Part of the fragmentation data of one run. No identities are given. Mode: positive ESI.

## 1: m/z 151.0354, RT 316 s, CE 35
intense: 109.948
moderate: 127.970
faint: 79.001	89.065	133.005

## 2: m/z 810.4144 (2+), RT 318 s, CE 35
intense: 680.038	736.290	737.036	788.102	801.844	1164.413
moderate: 666.122	681.007	722.620	1165.511

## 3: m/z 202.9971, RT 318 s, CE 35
intense: 129.993	161.930
moderate: 162.964	179.874
faint: 131.062	180.962	182.221	184.038	185.081

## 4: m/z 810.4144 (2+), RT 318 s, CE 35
intense: 680.489	736.289	736.897	737.606	802.094
moderate: 679.785	722.766	788.200	1164.509	1165.498

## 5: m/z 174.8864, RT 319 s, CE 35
intense: 88.027	122.028	130.101	132.039	145.093	153.197	154.203	157.082
moderate: 102.081	132.948

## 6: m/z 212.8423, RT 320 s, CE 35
intense: 194.969
moderate: 93.093	95.023	109.999	112.979	121.139	133.024	159.136	170.212	186.986

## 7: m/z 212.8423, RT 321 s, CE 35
intense: 195.233
moderate: 75.078	153.163	167.155	171.098	175.044	193.129	196.077	197.250
faint: 170.183

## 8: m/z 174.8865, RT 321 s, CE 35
intense: 88.048	122.060	130.060	131.171	132.133	133.099	156.946
moderate: 146.188	153.809	155.876

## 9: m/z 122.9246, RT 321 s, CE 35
intense: 80.984	88.101	102.003	104.058	113.924
moderate: 100.062	105.119	110.846

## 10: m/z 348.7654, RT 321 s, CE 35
intense: 212.846

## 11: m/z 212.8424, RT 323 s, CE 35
intense: 195.206
moderate: 74.920	119.145	123.119	137.165	152.980	165.092	169.093	170.889	194.039

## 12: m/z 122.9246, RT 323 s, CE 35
intense: 78.917	94.962	104.087
moderate: 56.892	58.928	82.008	82.980	105.030

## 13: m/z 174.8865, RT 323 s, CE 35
intense: 88.035	122.124	130.109
moderate: 132.147	133.129	147.190	154.127	157.057	166.170	174.890

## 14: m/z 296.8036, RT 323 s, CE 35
intense: 212.999

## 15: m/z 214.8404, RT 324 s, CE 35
intense: 196.186	197.058	198.122
moderate: 80.897	97.055	154.968	159.193	173.167	194.134	205.897

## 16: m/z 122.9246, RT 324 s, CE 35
intense: 78.931	81.066	88.049	95.103
moderate: 79.982	96.133	98.122

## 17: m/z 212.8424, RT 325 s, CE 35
intense: 194.172	195.234
moderate: 101.983	124.947	126.922	131.010	134.993	171.151	177.150	193.074

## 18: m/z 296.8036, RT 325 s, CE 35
intense: 212.896

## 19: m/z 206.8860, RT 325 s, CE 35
intense: 122.906

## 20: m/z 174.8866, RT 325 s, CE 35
intense: 87.991	122.058	130.048	132.141	133.075	157.150	166.175
moderate: 129.103	146.810	158.051

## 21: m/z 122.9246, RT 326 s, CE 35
intense: 79.099	81.024	95.059	104.023

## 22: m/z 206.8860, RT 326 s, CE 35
intense: 122.999

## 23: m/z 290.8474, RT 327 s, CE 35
intense: 206.920
faint: 123.053

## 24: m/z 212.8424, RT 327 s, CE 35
intense: 126.979	195.111
moderate: 124.995	125.980	165.197	170.955
faint: 121.079	128.918	169.147	198.169

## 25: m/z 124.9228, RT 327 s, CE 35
intense: 81.045	93.045	97.137	113.630
moderate: 84.414

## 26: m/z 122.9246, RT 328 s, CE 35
intense: 81.315	104.150

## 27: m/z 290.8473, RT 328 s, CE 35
intense: 206.813
faint: 122.946

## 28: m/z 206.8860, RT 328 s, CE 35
intense: 122.908

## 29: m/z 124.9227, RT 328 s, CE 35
intense: 81.049	84.978
moderate: 84.013	96.978

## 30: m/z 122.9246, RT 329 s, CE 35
intense: 62.256	95.484	106.005

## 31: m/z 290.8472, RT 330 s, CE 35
intense: 206.829
faint: 122.914

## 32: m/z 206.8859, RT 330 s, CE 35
intense: 122.873

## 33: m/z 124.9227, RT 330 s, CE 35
intense: 69.074	107.044
moderate: 80.896	99.041

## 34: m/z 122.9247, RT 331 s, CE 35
intense: 105.068

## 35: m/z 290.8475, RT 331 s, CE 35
intense: 206.794
faint: 122.914

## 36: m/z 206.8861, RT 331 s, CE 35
intense: 122.895

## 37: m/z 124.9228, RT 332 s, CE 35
intense: 79.090	81.293	107.204

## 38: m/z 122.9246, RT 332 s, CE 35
intense: 80.856

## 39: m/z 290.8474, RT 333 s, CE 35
intense: 206.840
faint: 122.919

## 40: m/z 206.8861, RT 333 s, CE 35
intense: 122.898

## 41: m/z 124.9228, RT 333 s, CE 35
intense: 92.755

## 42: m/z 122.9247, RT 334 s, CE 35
intense: 90.237

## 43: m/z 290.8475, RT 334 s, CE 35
intense: 206.838
faint: 122.990

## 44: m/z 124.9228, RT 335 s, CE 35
intense: 92.564
moderate: 60.157	78.665	104.716	118.249
faint: 106.278	109.300

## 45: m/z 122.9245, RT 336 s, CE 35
intense: 94.893	106.006	116.927
moderate: 105.048

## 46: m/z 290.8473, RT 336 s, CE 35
intense: 206.869
faint: 122.929

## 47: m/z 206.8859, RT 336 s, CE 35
intense: 122.880

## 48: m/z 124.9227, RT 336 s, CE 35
intense: 92.112
moderate: 67.084	85.001	113.119	118.117
faint: 96.993

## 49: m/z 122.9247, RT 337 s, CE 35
intense: 92.034
moderate: 118.089
faint: 97.119

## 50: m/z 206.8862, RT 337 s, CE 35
intense: 122.999

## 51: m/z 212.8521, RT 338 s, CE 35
intense: 196.086
moderate: 195.148

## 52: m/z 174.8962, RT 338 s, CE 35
intense: 60.038	115.994	130.108	157.041	158.045
moderate: 70.032	112.101
faint: 72.091	140.147

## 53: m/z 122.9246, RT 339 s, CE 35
intense: 78.098	106.109
moderate: 61.010	66.976	78.985	83.985	96.967	105.053	113.110
faint: 93.000

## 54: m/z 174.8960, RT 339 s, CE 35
intense: 60.047	116.085	130.137	157.014	158.069
moderate: 70.059	112.038	159.174
faint: 72.033	165.059

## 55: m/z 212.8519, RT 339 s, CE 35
intense: 196.055
moderate: 195.084
faint: 170.207	177.161	193.086	197.153

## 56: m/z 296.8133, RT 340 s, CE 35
intense: 212.895
faint: 250.934	278.714

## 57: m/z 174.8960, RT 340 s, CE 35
intense: 60.055	116.033	130.122	157.057	158.093
moderate: 70.045	159.118	165.214
faint: 140.103	145.158

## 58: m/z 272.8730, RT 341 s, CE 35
intense: 174.882

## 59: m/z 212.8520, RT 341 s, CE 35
intense: 168.109	170.165	195.082	196.022
moderate: 141.033	152.074	177.172	192.189	193.123	197.192

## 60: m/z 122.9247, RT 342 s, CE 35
intense: 81.089	95.062	101.957
moderate: 56.964	73.062	86.060	93.003	93.930	108.989	110.994

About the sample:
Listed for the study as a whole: Jatropha curcas, blank sample
Instrument: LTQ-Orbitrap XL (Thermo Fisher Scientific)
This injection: tissue: fruit; dev stage: stage 2; isolate: KDRI2022_SE15_JC0002
Title: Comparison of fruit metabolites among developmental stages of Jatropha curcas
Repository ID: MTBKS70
